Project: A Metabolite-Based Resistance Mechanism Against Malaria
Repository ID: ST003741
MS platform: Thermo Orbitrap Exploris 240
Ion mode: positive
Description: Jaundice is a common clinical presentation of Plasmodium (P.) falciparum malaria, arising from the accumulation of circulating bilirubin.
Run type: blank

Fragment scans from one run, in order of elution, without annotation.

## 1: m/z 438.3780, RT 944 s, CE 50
peaks = {53.297: 0.563, 56.310: 0.498, 59.289: 0.488, 84.049: 0.475, 86.210: 0.493, 96.211: 0.527, 228.429: 1.000, 348.614: 0.464}

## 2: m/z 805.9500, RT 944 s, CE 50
peaks = {254.215: 0.837, 264.879: 1.000, 801.635: 0.946}

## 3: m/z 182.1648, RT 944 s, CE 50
peaks = {42.033: 1.000, 81.062: 0.980, 103.941: 0.939, 149.866: 0.950}

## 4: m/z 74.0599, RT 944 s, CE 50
peaks = {46.065: 1.000, 74.060: 0.097}

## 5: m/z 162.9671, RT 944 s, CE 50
peaks = {56.577: 0.820, 74.333: 0.871, 94.632: 1.000, 150.149: 0.792}

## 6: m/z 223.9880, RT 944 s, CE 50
peaks = {71.865: 1.000, 81.975: 0.945}

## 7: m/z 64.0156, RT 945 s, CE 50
peaks = {50.205: 1.000, 60.923: 0.768}

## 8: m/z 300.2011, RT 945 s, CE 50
peaks = {53.711: 0.856, 63.020: 0.865, 89.060: 0.917, 154.495: 1.000}

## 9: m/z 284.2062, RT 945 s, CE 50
peaks = {61.306: 0.882, 77.885: 0.727, 78.430: 1.000, 118.807: 0.819, 135.983: 0.739, 163.025: 0.857}

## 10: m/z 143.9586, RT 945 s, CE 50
peaks = {72.081: 1.000, 92.393: 0.462, 106.182: 0.494, 110.018: 0.404}

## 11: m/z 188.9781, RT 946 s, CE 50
peaks = {51.581: 1.000, 52.368: 0.876, 88.856: 0.906, 184.042: 0.906}

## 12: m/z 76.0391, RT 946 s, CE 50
peaks = {59.068: 0.413, 76.040: 1.000}
